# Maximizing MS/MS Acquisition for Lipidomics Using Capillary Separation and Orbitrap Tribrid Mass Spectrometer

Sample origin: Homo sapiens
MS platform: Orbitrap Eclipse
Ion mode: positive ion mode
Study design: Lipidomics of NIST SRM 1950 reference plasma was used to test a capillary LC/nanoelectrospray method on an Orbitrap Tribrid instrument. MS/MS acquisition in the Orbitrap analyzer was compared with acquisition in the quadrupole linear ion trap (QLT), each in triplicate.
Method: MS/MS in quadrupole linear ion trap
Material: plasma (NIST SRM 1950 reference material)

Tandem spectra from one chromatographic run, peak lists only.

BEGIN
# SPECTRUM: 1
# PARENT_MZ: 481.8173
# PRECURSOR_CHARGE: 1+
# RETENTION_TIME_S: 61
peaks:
80.9090 <9> / 164.8810 <14> / 203.1820 <10>
218.8471 <14> / 243.8630 <9> / 293.8921 <8>
308.9071 <9> / 318.2210 <10> / 321.0620 <9>
334.2670 <9> / 360.0120 <14> / 377.3980 <12>
382.1330 <11> / 389.9900 <49> / 403.8740 <13>
406.2650 <10> / 407.8670 <77> / 408.2090 <79>
425.4440 <14> / 425.9340 <100> / 426.3560 <30>
438.7220 <17> / 442.0150 <13> / 443.4700 <20>
444.2411 <24> / 445.9191 <16> / 463.5460 <23>
463.9680 <40>
END

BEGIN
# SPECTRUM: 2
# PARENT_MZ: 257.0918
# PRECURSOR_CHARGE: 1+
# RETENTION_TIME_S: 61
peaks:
54.9530 <10> / 56.9571 <82> / 67.0670 <11>
69.0280 <27> / 71.0280 <26> / 78.9570 <9>
88.9420 <22> / 94.9950 <29> / 96.9840 <24>
105.0910 <14> / 108.0470 <100> / 109.1470 <12>
111.0200 <14> / 119.1120 <12> / 121.0070 <23>
121.9901 <34> / 122.9950 <15> / 125.1621 <10>
135.9860 <72> / 140.9331 <14> / 142.0210 <21>
171.1501 <14> / 183.1230 <11> / 199.1441 <24>
201.0450 <17> / 211.1030 <20> / 229.2380 <18>
239.0881 <20>
END

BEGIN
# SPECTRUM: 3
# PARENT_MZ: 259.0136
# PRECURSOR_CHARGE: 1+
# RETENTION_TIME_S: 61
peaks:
55.0420 <46> / 56.9910 <34> / 69.0310 <27>
95.0670 <79> / 99.0150 <49> / 100.0090 <25>
101.1080 <81> / 109.0720 <41> / 111.0190 <62>
113.9751 <23> / 121.0540 <33> / 123.1600 <34>
129.0151 <64> / 139.0720 <24> / 146.9890 <27>
158.9271 <82> / 163.0750 <27> / 166.9521 <47>
173.0320 <32> / 174.9640 <56> / 182.8931 <18>
184.9250 <18> / 186.9760 <18> / 189.0711 <35>
212.9311 <83> / 214.9751 <100> / 217.0870 <54>
241.1190 <56>
END

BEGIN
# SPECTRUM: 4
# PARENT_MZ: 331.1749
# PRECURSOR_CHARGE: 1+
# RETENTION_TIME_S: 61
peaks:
81.0920 <3> / 83.0941 <4> / 91.0250 <9>
98.9670 <100> / 108.0141 <37> / 109.1411 <4>
111.0380 <4> / 119.0900 <3> / 129.0071 <4>
148.8761 <4> / 163.1890 <3> / 168.8120 <4>
172.9500 <3> / 174.9291 <3> / 176.9161 <6>
203.2131 <5> / 210.0081 <3> / 222.8910 <3>
224.0390 <4> / 228.0651 <3> / 229.0101 <8>
235.1731 <2> / 238.0060 <5> / 241.1360 <5>
271.0510 <5> / 295.2560 <4> / 313.0050 <4>
331.1790 <28>
END

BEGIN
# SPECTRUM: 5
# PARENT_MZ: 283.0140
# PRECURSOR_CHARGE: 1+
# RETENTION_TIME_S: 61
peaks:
54.9660 <12> / 57.0360 <2> / 88.1151 <39>
142.0750 <100>
END

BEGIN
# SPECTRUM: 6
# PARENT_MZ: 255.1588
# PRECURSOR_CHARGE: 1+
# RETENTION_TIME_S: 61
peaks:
42.9071 <14> / 54.9810 <33> / 57.0131 <100>
66.9490 <12> / 69.0810 <47> / 80.9870 <23>
85.0161 <16> / 95.0981 <33> / 97.0350 <34>
99.0260 <54> / 106.9750 <20> / 109.1000 <15>
111.1010 <29> / 113.9800 <19> / 121.0271 <14>
122.9960 <23> / 135.0030 <21> / 139.1340 <12>
142.1060 <17> / 149.1641 <20> / 163.0990 <13>
173.0330 <16> / 177.0810 <15> / 179.0681 <15>
194.9900 <12> / 212.9151 <22> / 219.0660 <15>
237.1440 <34>
END

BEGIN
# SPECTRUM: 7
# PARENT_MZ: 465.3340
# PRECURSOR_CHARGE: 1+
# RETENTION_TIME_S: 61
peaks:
91.0011 <39> / 179.0871 <48> / 186.9790 <20>
200.2260 <21> / 206.0961 <27> / 216.8620 <28>
223.0720 <49> / 226.0330 <15> / 227.0900 <27>
251.2330 <14> / 317.9631 <16> / 335.2750 <16>
341.1110 <17> / 342.2730 <20> / 343.9620 <34>
344.9450 <16> / 348.3541 <15> / 356.2790 <17>
360.8461 <22> / 361.8401 <63> / 363.0030 <38>
371.9970 <16> / 376.2851 <29> / 393.1420 <44>
404.0361 <16> / 422.1030 <17> / 433.0581 <100>
448.2020 <28>
END

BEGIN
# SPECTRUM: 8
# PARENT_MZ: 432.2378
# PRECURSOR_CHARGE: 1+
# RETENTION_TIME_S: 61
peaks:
68.9420 <15> / 71.9940 <5> / 74.8830 <11>
88.9480 <18> / 97.9461 <6> / 98.9990 <30>
106.9840 <5> / 119.0031 <100> / 129.8820 <5>
131.0980 <9> / 133.0350 <8> / 135.1420 <52>
169.9040 <11> / 176.8630 <9> / 200.9671 <7>
273.2361 <7> / 343.9930 <11> / 345.9570 <8>
351.1291 <6> / 352.9071 <6> / 359.9940 <18>
360.6720 <10> / 361.3850 <5> / 362.0400 <22>
379.1141 <5> / 414.0090 <45> / 415.2461 <7>
430.1031 <9>
END

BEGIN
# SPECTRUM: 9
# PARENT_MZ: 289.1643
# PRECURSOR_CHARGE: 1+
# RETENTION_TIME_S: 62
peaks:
55.0551 <10> / 56.9290 <41> / 81.0620 <14>
83.0520 <12> / 91.0350 <10> / 94.9431 <14>
97.1140 <13> / 99.0200 <100> / 109.1231 <18>
121.1590 <15> / 123.0500 <30> / 125.0611 <13>
126.8851 <9> / 149.0320 <17> / 150.9320 <16>
161.1440 <12> / 163.0401 <26> / 169.0050 <14>
196.9200 <15> / 201.1010 <21> / 206.9991 <9>
214.8490 <10> / 225.0331 <9> / 227.0760 <11>
229.0290 <25> / 231.2410 <12> / 252.8851 <23>
271.2490 <19>
END

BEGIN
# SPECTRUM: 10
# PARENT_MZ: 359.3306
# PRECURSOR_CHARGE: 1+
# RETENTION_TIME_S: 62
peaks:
54.9870 <7> / 57.0030 <2> / 73.0531 <5>
81.1000 <5> / 90.9660 <4> / 99.0301 <100>
99.9210 <34> / 149.1550 <3> / 176.9810 <5>
202.9651 <2> / 206.9190 <3> / 226.0460 <2>
238.0200 <6> / 269.0621 <6> / 270.1620 <11>
341.2140 <3>
END

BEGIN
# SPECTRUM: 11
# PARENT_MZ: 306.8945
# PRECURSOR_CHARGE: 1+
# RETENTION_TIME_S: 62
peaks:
54.9170 <3> / 57.0060 <3> / 58.9820 <7>
83.0430 <4> / 90.9721 <12> / 100.9721 <3>
109.0930 <6> / 113.1270 <3> / 121.0301 <100>
123.1340 <5> / 124.9501 <4> / 133.1610 <5>
135.1550 <9> / 145.1290 <4> / 149.0410 <8>
161.0251 <2> / 162.8050 <5> / 163.1220 <8>
166.8231 <4> / 203.0360 <3> / 212.9970 <63>
245.1641 <4> / 247.0211 <3> / 261.0240 <3>
263.0240 <3> / 265.2040 <4> / 279.2080 <2>
289.0480 <4>
END

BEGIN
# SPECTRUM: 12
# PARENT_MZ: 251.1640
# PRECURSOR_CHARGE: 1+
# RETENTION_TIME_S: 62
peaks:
56.9590 <18> / 59.0340 <100> / 60.0110 <30>
85.0290 <12> / 95.0180 <13> / 97.0070 <7>
98.9160 <22> / 100.9741 <22> / 119.8610 <6>
121.1200 <10> / 122.1540 <8> / 148.9351 <39>
149.9750 <24> / 151.9560 <10> / 153.9601 <12>
163.0561 <7> / 178.8841 <9> / 191.0700 <8>
192.0320 <6> / 193.1290 <10> / 196.0870 <46>
208.0391 <7> / 217.0191 <7> / 224.0800 <14>
228.8620 <16> / 229.1940 <8> / 234.2641 <21>
235.0121 <75>
END

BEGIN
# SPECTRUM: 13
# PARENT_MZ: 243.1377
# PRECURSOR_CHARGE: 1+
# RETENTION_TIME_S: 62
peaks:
54.9371 <100> / 56.9251 <82> / 67.0781 <45>
69.0921 <45> / 80.9630 <54> / 85.0781 <32>
86.0140 <45> / 94.9760 <52> / 102.1220 <74>
105.0260 <39> / 111.1190 <51> / 113.0150 <60>
120.9470 <32> / 135.1330 <33> / 143.1470 <26>
145.1130 <58> / 148.9150 <30> / 159.1200 <61>
160.9930 <28> / 173.0451 <60> / 183.1880 <31>
201.1690 <41> / 202.1221 <37> / 215.1370 <35>
220.2020 <38> / 224.9050 <30> / 225.2361 <51>
226.1870 <63>
END

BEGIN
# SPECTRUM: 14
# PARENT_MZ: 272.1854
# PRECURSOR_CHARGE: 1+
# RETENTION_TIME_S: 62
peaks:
55.0040 <49> / 56.9570 <100> / 69.0930 <68>
70.9990 <72> / 85.1021 <22> / 95.0740 <25>
96.0970 <19> / 109.1100 <47> / 111.1030 <33>
113.0240 <15> / 114.8820 <19> / 125.0261 <32>
129.8740 <16> / 135.1060 <19> / 142.9420 <17>
147.0871 <23> / 152.9760 <33> / 154.9330 <30>
166.8530 <33> / 187.8961 <17> / 189.9560 <27>
194.9450 <17> / 198.0700 <28> / 201.2110 <29>
229.7770 <62> / 230.2790 <50> / 254.2831 <70>
254.7930 <24>
END

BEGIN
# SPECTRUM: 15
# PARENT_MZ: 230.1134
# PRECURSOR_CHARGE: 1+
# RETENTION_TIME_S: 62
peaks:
43.9731 <12> / 57.0001 <11> / 68.9520 <14>
83.0490 <11> / 86.0730 <14> / 88.0370 <13>
95.0320 <13> / 100.1210 <100> / 100.9730 <65>
108.0621 <53> / 109.0090 <73> / 112.9971 <14>
114.0840 <11> / 115.1190 <12> / 125.1651 <12>
130.0320 <15> / 137.1431 <14> / 145.9960 <11>
148.0290 <21> / 153.0751 <12> / 156.1501 <20>
168.1220 <10> / 171.9431 <11> / 183.9461 <31>
193.9120 <15> / 200.1910 <13> / 201.9610 <14>
212.1841 <33>
END

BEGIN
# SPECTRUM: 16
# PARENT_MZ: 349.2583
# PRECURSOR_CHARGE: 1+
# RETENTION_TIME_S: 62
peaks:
56.9270 <22> / 71.0890 <12> / 99.0220 <12>
112.9470 <5> / 114.1040 <6> / 121.0320 <5>
123.1421 <4> / 136.9920 <6> / 146.1840 <3>
147.0430 <100> / 148.8890 <16> / 152.9301 <7>
155.1490 <6> / 164.0421 <4> / 166.8610 <3>
181.1501 <6> / 207.2650 <4> / 210.9870 <3>
229.0760 <21> / 231.2050 <4> / 271.1540 <5>
279.0120 <7> / 289.0881 <5> / 303.6981 <6>
304.9400 <3> / 306.3020 <4> / 331.0250 <16>
331.3440 <5>
END

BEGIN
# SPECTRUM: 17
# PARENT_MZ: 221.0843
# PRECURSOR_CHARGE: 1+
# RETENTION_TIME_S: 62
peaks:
44.9021 <4> / 56.9390 <3> / 72.9860 <26>
74.0880 <4> / 74.9960 <10> / 83.0490 <2>
88.9321 <2> / 91.0841 <27> / 92.0850 <6>
93.1100 <13> / 95.0710 <3> / 98.9610 <2>
107.0960 <5> / 123.1480 <3> / 135.1131 <2>
144.9460 <3> / 149.0531 <100> / 177.0570 <8>
181.1420 <2> / 205.1440 <4> / 208.9291 <10>
210.9290 <4>
END

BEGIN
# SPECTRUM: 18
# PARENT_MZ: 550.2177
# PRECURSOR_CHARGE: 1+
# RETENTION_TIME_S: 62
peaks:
148.9500 <28> / 150.1000 <29> / 167.9800 <20>
220.8540 <37> / 222.0450 <44> / 223.0441 <55>
224.0731 <36> / 225.0331 <72> / 225.8270 <21>
226.1510 <34> / 227.1010 <44> / 228.0580 <25>
239.1190 <99> / 240.0300 <100> / 241.1480 <55>
242.1411 <32> / 294.9800 <16> / 296.9710 <17>
298.0230 <31> / 299.0720 <27> / 299.8170 <15>
300.9041 <29> / 358.1230 <16> / 368.9471 <15>
370.0840 <36> / 371.1780 <40> / 372.0920 <44>
372.4341 <16>
END

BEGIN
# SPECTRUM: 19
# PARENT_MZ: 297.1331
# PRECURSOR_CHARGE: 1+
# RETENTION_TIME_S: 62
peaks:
54.9460 <12> / 57.0240 <11> / 69.0240 <4>
70.9800 <5> / 72.9680 <21> / 75.0541 <7>
81.0571 <6> / 83.0641 <4> / 85.0780 <3>
91.0571 <19> / 91.9591 <2> / 93.0000 <6>
111.0540 <4> / 121.1240 <3> / 181.1290 <2>
224.9930 <40> / 225.9650 <16> / 226.9720 <100>
227.9541 <2> / 228.7660 <4> / 229.1190 <12>
229.9591 <2> / 230.9470 <3> / 233.0571 <3>
279.1390 <2> / 281.1670 <9> / 282.9330 <9>
283.2581 <9>
END

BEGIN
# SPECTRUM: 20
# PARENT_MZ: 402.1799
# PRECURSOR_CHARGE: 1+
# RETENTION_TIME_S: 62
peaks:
56.9690 <31> / 99.0210 <13> / 100.0291 <13>
120.8531 <14> / 149.0100 <57> / 152.0551 <12>
167.0230 <22> / 168.8491 <19> / 221.9710 <28>
223.0281 <33> / 224.0880 <29> / 225.0720 <30>
226.0540 <54> / 227.1080 <100> / 227.9580 <92>
228.8910 <18> / 239.1451 <32> / 240.0240 <49>
240.9900 <49> / 242.0751 <31> / 276.9791 <13>
296.1230 <15> / 297.0840 <55> / 298.1580 <94>
299.8241 <36> / 302.1351 <33> / 311.2711 <18>
315.9101 <17>
END

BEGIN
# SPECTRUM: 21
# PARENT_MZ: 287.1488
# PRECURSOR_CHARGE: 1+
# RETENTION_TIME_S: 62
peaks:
54.9310 <24> / 57.0010 <34> / 62.9800 <23>
68.9620 <62> / 71.0330 <11> / 80.9750 <17>
83.0030 <10> / 95.0061 <11> / 99.0210 <100>
109.0290 <22> / 111.0600 <55> / 113.0011 <14>
117.1030 <21> / 124.9840 <30> / 143.1500 <16>
160.8580 <27> / 161.9101 <26> / 173.9610 <10>
175.0210 <19> / 191.0931 <13> / 211.0970 <9>
214.9781 <13> / 218.0020 <26> / 229.0600 <10>
230.9850 <11> / 241.0550 <22> / 259.2251 <12>
269.1340 <36>
END

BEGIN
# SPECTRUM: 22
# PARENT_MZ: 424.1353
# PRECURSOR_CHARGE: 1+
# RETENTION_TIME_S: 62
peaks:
54.9440 <3> / 56.9370 <4> / 58.9731 <5>
85.0931 <2> / 99.0881 <100> / 125.9780 <2>
144.0390 <3> / 181.0481 <3> / 196.9041 <4>
254.9440 <2> / 300.7381 <6> / 309.8060 <3>
310.1710 <3> / 351.9050 <10> / 359.7960 <3>
381.2250 <2> / 395.9390 <2>
END

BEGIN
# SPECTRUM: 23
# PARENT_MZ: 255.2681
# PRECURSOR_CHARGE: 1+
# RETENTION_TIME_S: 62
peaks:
54.9210 <43> / 56.9530 <100> / 68.9741 <71>
71.0850 <34> / 81.0601 <29> / 83.0830 <41>
84.9570 <46> / 93.0111 <21> / 95.0021 <32>
97.0710 <76> / 99.0281 <40> / 109.1461 <38>
111.0820 <26> / 114.0721 <43> / 119.1411 <19>
121.1171 <26> / 123.1180 <24> / 135.0130 <57>
137.0190 <27> / 141.9830 <24> / 149.0190 <30>
158.9110 <17> / 163.1421 <23> / 195.0851 <33>
197.2050 <21> / 199.0240 <28> / 227.1260 <19>
237.1650 <36>
END

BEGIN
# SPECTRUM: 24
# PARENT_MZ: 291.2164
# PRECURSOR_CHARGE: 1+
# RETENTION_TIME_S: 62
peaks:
56.9270 <74> / 58.9810 <40> / 69.0590 <26>
71.0620 <21> / 81.0840 <20> / 95.0920 <48>
104.9880 <31> / 115.0371 <14> / 121.0810 <100>
123.1450 <17> / 134.9730 <17> / 136.8330 <14>
147.9631 <17> / 149.0100 <23> / 175.0750 <19>
187.1861 <15> / 193.2110 <20> / 197.1410 <61>
203.0910 <18> / 213.9950 <15> / 217.1331 <20>
229.1160 <17> / 231.1791 <23> / 233.1441 <17>
245.0921 <48> / 255.2191 <19> / 263.1830 <20>
272.9580 <17>
END

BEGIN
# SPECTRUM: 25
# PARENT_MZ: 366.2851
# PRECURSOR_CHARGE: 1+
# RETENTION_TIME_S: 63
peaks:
58.9020 <48> / 87.0030 <9> / 88.0100 <15>
101.0020 <100> / 115.0640 <25> / 117.1340 <10>
146.0040 <9> / 157.0511 <30> / 161.1691 <10>
170.9641 <9> / 193.9180 <24> / 195.1111 <11>
201.8060 <9> / 202.1360 <8> / 219.0030 <8>
221.8700 <14> / 264.9561 <13> / 266.1930 <8>
281.9560 <9> / 282.3500 <8> / 284.3210 <14>
287.2700 <11> / 290.9950 <14> / 313.3200 <11>
320.1750 <12> / 323.0721 <12> / 330.9720 <29>
348.2930 <14>
END

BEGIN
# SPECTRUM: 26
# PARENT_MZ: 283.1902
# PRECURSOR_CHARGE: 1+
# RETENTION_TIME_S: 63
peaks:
54.9510 <10> / 142.1360 <100>
END

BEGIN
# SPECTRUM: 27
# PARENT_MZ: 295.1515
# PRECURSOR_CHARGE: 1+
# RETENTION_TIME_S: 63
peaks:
56.9961 <3> / 73.0751 <22> / 91.0530 <24>
224.9921 <100> / 227.0211 <15> / 229.0030 <2>
END

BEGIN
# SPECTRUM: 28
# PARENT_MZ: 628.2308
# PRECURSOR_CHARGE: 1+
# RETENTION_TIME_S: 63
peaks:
150.9870 <31> / 167.9770 <58> / 169.0021 <39>
221.0020 <58> / 221.9890 <28> / 222.9421 <62>
224.9710 <81> / 225.9890 <28> / 227.0221 <100>
227.9800 <29> / 228.9411 <70> / 239.0120 <95>
240.0890 <51> / 241.1891 <97> / 242.1831 <36>
243.1640 <68> / 296.9411 <41> / 297.3610 <34>
300.0010 <60> / 301.1280 <57> / 370.2681 <39>
370.9960 <31> / 372.2451 <27> / 372.9490 <68>
391.9230 <55> / 401.9830 <26> / 579.5430 <25>
619.5140 <25>
END

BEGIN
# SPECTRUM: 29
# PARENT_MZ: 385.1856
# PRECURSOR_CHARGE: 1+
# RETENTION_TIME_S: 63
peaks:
74.0010 <6> / 91.0321 <24> / 92.1280 <4>
99.0760 <5> / 99.9331 <6> / 149.0170 <24>
150.0220 <17> / 166.9680 <17> / 167.9640 <11>
221.1170 <26> / 222.0850 <39> / 224.9921 <85>
226.0730 <100> / 227.0220 <19> / 227.9530 <14>
229.0330 <3> / 239.0121 <40> / 240.0030 <62>
244.9130 <7> / 282.0210 <8> / 283.9450 <5>
294.9541 <4> / 295.9920 <22> / 298.9280 <4>
299.2830 <6> / 300.0110 <36> / 314.0770 <4>
326.9751 <4>
END

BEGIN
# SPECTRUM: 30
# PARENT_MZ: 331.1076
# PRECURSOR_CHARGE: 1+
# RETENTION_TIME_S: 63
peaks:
72.9780 <3> / 81.0490 <4> / 90.9851 <4>
91.9690 <3> / 99.0200 <100> / 100.8541 <5>
108.1430 <24> / 109.0690 <2> / 117.0540 <3>
149.0871 <4> / 149.9810 <2> / 161.0111 <3>
175.0430 <3> / 177.0101 <6> / 201.1530 <3>
203.0671 <3> / 211.1341 <3> / 219.1480 <3>
228.9911 <3> / 233.1930 <4> / 238.0941 <2>
258.9331 <3> / 267.2630 <2> / 275.2300 <3>
284.9830 <3>
END

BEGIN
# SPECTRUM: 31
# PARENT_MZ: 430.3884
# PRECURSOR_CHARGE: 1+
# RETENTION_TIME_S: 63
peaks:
57.0461 <19> / 71.0201 <29> / 73.0200 <62>
82.9981 <20> / 91.0220 <59> / 92.8970 <12>
99.0660 <49> / 116.9880 <12> / 138.9350 <15>
146.9910 <14> / 149.1650 <71> / 167.0200 <40>
167.9930 <12> / 189.2121 <35> / 193.2010 <14>
203.1861 <41> / 204.1101 <51> / 204.9231 <28>
216.0020 <21> / 223.0521 <13> / 224.8910 <17>
341.0320 <14> / 342.0700 <26> / 358.7860 <35>
359.1580 <18> / 360.0930 <100> / 395.2100 <21>
413.1481 <17>
END

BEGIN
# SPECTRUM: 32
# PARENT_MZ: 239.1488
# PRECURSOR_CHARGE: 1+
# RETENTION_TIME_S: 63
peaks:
54.9260 <4> / 56.9540 <11> / 57.9730 <4>
69.0010 <5> / 72.9831 <31> / 74.0100 <9>
79.1151 <6> / 81.0890 <7> / 84.9430 <7>
89.0370 <8> / 90.0120 <4> / 91.0330 <26>
91.9670 <12> / 102.9990 <14> / 104.9050 <19>
133.8570 <4> / 148.9621 <4> / 150.0580 <6>
158.1290 <16> / 161.9601 <4> / 165.9600 <4>
168.1880 <5> / 194.0480 <6> / 195.2060 <5>
210.9590 <6> / 212.0391 <4> / 213.9450 <4>
222.0570 <100>
END

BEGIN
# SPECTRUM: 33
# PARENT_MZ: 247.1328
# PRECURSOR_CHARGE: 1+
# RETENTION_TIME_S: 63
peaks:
57.0350 <38> / 59.0391 <40> / 69.0320 <95>
80.9510 <31> / 83.0180 <60> / 85.0390 <36>
100.1250 <78> / 105.0261 <28> / 107.0650 <60>
109.0141 <63> / 110.9980 <53> / 115.9801 <37>
119.1011 <35> / 121.1411 <62> / 122.9911 <29>
133.0410 <40> / 135.1640 <100> / 147.0830 <36>
159.0460 <35> / 163.0510 <38> / 173.0501 <33>
176.9720 <41> / 187.0940 <65> / 203.9080 <31>
224.0180 <97> / 228.8120 <28> / 229.2570 <86>
231.8941 <40>
END

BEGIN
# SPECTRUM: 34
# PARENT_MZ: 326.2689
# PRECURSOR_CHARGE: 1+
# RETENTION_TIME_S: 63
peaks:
56.9840 <5> / 58.9120 <4> / 66.9890 <5>
71.0630 <3> / 76.9981 <2> / 89.0151 <3>
95.0660 <5> / 98.9450 <100> / 110.9761 <3>
121.1151 <2> / 123.0861 <3> / 133.1171 <2>
136.9160 <2> / 150.8550 <2> / 151.9890 <4>
153.0420 <13> / 171.0320 <4> / 174.9431 <10>
214.8710 <5> / 215.1730 <4> / 228.1080 <6>
228.9210 <3> / 232.9950 <33> / 245.1341 <2>
251.1370 <17>
END

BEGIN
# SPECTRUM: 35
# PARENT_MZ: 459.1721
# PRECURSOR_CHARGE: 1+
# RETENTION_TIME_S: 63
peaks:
73.0191 <14> / 91.1210 <11> / 148.9830 <12>
166.9850 <9> / 223.0081 <3> / 225.0910 <5>
324.9950 <3> / 341.0081 <18> / 342.8990 <3>
358.9520 <100> / 429.0540 <33> / 445.0720 <5>
END

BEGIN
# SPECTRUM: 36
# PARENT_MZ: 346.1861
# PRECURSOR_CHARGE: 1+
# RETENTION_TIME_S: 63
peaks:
57.0250 <26> / 69.1020 <21> / 70.9961 <22>
80.9860 <12> / 87.0240 <27> / 95.0270 <27>
101.1010 <14> / 105.0060 <19> / 108.0760 <100>
127.0001 <27> / 134.9870 <13> / 148.9960 <17>
163.2000 <13> / 166.8520 <12> / 170.7870 <12>
175.0461 <37> / 176.8800 <28> / 205.0170 <23>
213.0211 <27> / 239.0651 <14> / 268.9621 <16>
274.0451 <17> / 275.0611 <24> / 286.1180 <17>
300.3280 <14> / 311.3600 <14> / 315.0171 <12>
328.9870 <42>
END

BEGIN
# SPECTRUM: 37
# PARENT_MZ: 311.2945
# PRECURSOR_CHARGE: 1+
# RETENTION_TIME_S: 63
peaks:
57.0101 <5> / 58.9300 <2> / 69.0470 <3>
70.9741 <2> / 73.0070 <21> / 83.1010 <2>
85.0600 <3> / 91.0001 <20> / 97.0751 <2>
221.1680 <90> / 225.0000 <44> / 227.0730 <9>
239.1120 <100> / 293.1450 <3>
END

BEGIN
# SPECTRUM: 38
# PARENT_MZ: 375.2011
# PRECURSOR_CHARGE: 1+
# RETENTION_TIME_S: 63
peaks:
71.1051 <15> / 72.9561 <37> / 74.9441 <17>
90.9960 <41> / 92.0991 <14> / 93.0790 <26>
95.0200 <20> / 96.9561 <12> / 99.0600 <100>
134.9480 <11> / 149.1980 <20> / 150.8881 <11>
169.0580 <11> / 170.9591 <13> / 184.1370 <11>
196.9160 <13> / 207.1661 <12> / 215.0160 <12>
230.8500 <13> / 239.0191 <19> / 258.9321 <14>
262.9401 <11> / 264.9820 <13> / 282.8590 <11>
289.1150 <36> / 315.1290 <16> / 321.3350 <11>
357.2620 <40>
END

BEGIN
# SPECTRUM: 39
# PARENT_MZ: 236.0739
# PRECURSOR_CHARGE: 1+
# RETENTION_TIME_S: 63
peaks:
55.9570 <9> / 56.9940 <34> / 57.9720 <10>
58.9470 <2> / 74.0210 <2> / 77.0721 <11>
86.9860 <2> / 94.9621 <43> / 102.0741 <3>
103.9891 <13> / 105.0071 <9> / 133.0920 <4>
135.1330 <3> / 140.9951 <54> / 158.9600 <3>
179.1381 <5> / 180.1070 <24> / 208.0760 <3>
218.1820 <2> / 219.0200 <100>
END

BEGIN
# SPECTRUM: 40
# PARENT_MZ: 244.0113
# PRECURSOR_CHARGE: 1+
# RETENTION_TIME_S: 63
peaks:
54.9341 <77> / 72.9501 <30> / 83.0841 <100>
84.9620 <6> / 95.0450 <2> / 96.9961 <3>
102.9050 <4> / 111.8770 <6> / 117.0500 <3>
123.0581 <3> / 129.9020 <3> / 131.8620 <7>
133.9900 <4> / 154.9830 <3> / 157.8931 <7>
159.9710 <26> / 161.9371 <4> / 162.8710 <3>
167.0610 <3> / 169.0680 <3> / 180.0100 <4>
188.0190 <7> / 199.0981 <4> / 215.8620 <14>
216.1751 <4> / 225.9360 <7> / 232.0260 <2>
233.8411 <3>
END

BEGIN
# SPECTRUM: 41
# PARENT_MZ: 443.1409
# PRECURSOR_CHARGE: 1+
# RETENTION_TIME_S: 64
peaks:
56.9170 <7> / 70.9771 <12> / 121.1330 <4>
139.1051 <15> / 149.0031 <3> / 166.9991 <3>
185.0720 <28> / 203.0771 <100> / 220.9930 <3>
221.9971 <3> / 238.9581 <4> / 240.0320 <5>
315.1310 <3>
END

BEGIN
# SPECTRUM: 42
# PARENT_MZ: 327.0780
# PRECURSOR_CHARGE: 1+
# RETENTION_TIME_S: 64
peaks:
56.9970 <5> / 69.0770 <2> / 91.0260 <8>
98.9680 <17> / 127.1431 <2> / 153.9920 <5>
175.0011 <2> / 210.8600 <3> / 212.9410 <2>
221.1160 <97> / 225.0161 <32> / 227.0390 <9>
228.9080 <2> / 229.9701 <5> / 233.9760 <6>
237.9351 <2> / 239.1140 <100> / 268.2171 <2>
269.0321 <3> / 310.0990 <2>
END

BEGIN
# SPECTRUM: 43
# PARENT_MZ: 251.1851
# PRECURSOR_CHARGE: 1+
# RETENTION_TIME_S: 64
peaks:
57.0020 <26> / 96.0590 <20> / 98.9281 <14>
100.9380 <38> / 104.9490 <8> / 120.9451 <18>
123.0251 <8> / 129.9731 <9> / 134.9530 <13>
136.0910 <7> / 149.1610 <7> / 149.9740 <20>
150.9520 <8> / 154.0301 <17> / 163.2030 <15>
164.1251 <13> / 172.1240 <7> / 192.1400 <9>
195.9090 <27> / 200.9330 <9> / 208.1471 <11>
209.7680 <7> / 218.7680 <7> / 224.0781 <30>
228.9650 <12> / 233.9290 <11> / 234.2741 <40>
235.1700 <100>
END

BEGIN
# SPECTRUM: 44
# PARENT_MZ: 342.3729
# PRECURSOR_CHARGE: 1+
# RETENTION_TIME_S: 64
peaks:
54.9520 <20> / 57.0230 <51> / 72.9611 <19>
73.9050 <12> / 85.0770 <32> / 85.9510 <9>
91.0970 <17> / 92.0801 <8> / 97.0070 <18>
97.9790 <6> / 99.0080 <100> / 100.0480 <33>
103.1320 <6> / 111.0111 <8> / 113.9960 <7>
133.0911 <8> / 177.1060 <7> / 201.8710 <16>
207.0890 <6> / 239.9360 <6> / 247.1470 <6>
257.7591 <6> / 270.0751 <10> / 279.0630 <7>
300.0830 <6> / 314.2030 <6> / 324.9570 <6>
326.3760 <7>
END

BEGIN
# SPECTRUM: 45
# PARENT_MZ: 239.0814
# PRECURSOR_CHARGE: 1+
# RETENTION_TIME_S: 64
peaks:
44.9371 <28> / 56.9080 <11> / 58.9520 <5>
69.0750 <6> / 72.9331 <33> / 81.0980 <4>
89.0331 <19> / 91.0301 <56> / 93.1190 <7>
95.1110 <10> / 97.0150 <6> / 105.0510 <16>
107.0850 <3> / 109.0821 <7> / 111.1270 <5>
118.9381 <4> / 121.0620 <4> / 123.0340 <18>
125.0760 <4> / 133.0080 <5> / 135.1701 <4>
138.9751 <4> / 141.0660 <4> / 149.0670 <8>
155.0300 <4> / 163.0570 <7> / 167.0240 <4>
221.0500 <100>
END

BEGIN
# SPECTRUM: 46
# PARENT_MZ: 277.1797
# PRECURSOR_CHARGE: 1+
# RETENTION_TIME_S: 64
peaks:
56.9810 <28> / 59.9830 <100> / 94.9601 <11>
97.0640 <6> / 107.1050 <6> / 113.0470 <6>
114.9910 <6> / 122.9540 <7> / 143.0670 <12>
154.9440 <8> / 157.8820 <5> / 168.8730 <6>
182.9991 <8> / 184.1751 <7> / 188.0281 <6>
201.0660 <13> / 203.0630 <8> / 205.8180 <5>
217.7741 <10> / 219.1070 <6> / 221.8880 <10>
222.2100 <10> / 231.9790 <10> / 235.1140 <7>
235.7520 <31> / 236.0780 <50> / 236.7320 <8>
250.0600 <14>
END

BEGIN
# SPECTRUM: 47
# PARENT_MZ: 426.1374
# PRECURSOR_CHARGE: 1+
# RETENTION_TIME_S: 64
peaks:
57.0151 <3> / 59.0261 <13> / 86.0760 <3>
91.0021 <3> / 98.9471 <3> / 100.0821 <9>
100.9900 <11> / 154.8021 <3> / 157.0321 <3>
165.0280 <5> / 209.2011 <4> / 210.1320 <6>
227.0200 <4> / 228.9990 <100> / 238.1930 <2>
254.2281 <3> / 271.0050 <51> / 282.2160 <6>
284.8310 <5> / 288.9940 <4> / 306.8720 <2>
311.1541 <4> / 326.1430 <3> / 331.7671 <3>
349.1040 <14> / 358.0070 <3> / 398.2071 <3>
408.4300 <5>
END

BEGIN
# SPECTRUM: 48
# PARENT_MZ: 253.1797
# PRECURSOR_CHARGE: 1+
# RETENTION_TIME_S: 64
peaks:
57.9530 <34> / 87.0691 <41> / 95.0030 <56>
97.1280 <37> / 98.1150 <39> / 99.0540 <38>
107.1291 <49> / 110.1270 <43> / 120.8660 <26>
122.9340 <37> / 133.0121 <30> / 140.0890 <38>
141.0941 <32> / 141.9721 <38> / 147.9060 <25>
148.8910 <45> / 150.9680 <28> / 151.8340 <30>
155.1070 <25> / 161.0321 <53> / 179.8660 <26>
194.0571 <47> / 195.0050 <26> / 198.0340 <93>
201.0031 <49> / 208.1710 <52> / 236.1520 <100>
237.2270 <38>
END

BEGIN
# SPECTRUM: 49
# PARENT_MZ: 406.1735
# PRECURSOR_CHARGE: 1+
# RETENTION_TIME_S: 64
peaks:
73.0360 <40> / 106.9620 <31> / 126.9591 <22>
135.0340 <34> / 168.9591 <39> / 170.8881 <36>
171.9360 <20> / 178.9610 <28> / 221.1810 <27>
223.1201 <45> / 225.0291 <58> / 226.2260 <17>
227.1700 <100> / 229.1351 <65> / 241.0380 <60>
243.1490 <37> / 273.8110 <25> / 283.1840 <17>
297.0840 <21> / 297.7050 <21> / 298.0900 <48>
299.0510 <36> / 301.0540 <34> / 302.9900 <56>
316.0310 <25> / 317.0520 <23> / 338.3560 <18>
355.9460 <21>
END

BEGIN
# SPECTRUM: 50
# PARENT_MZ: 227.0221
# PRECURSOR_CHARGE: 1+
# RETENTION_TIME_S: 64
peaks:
54.9300 <7> / 56.9530 <3> / 69.0191 <15>
72.9580 <3> / 83.0340 <4> / 88.0370 <4>
95.0260 <4> / 97.0750 <3> / 100.0571 <100>
105.0521 <2> / 108.0120 <32> / 109.1150 <3>
114.0981 <11> / 115.0250 <10> / 123.0910 <3>
141.1620 <2> / 151.0091 <5> / 172.9540 <2>
END

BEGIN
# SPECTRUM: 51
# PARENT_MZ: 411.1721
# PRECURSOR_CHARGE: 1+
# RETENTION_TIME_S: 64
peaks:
80.9560 <9> / 121.1240 <12> / 128.8910 <9>
198.9450 <7> / 204.7661 <7> / 213.1251 <15>
222.9100 <16> / 228.8371 <16> / 230.2840 <13>
231.0930 <18> / 245.0540 <16> / 257.2400 <9>
271.8830 <14> / 273.0040 <45> / 274.9190 <15>
294.7800 <8> / 302.8150 <9> / 309.1000 <15>
322.7511 <8> / 327.0240 <100> / 342.9960 <9>
346.8040 <8> / 351.3190 <11> / 369.0001 <33>
375.1800 <7> / 383.0310 <12> / 392.8090 <9>
393.1130 <10>
END
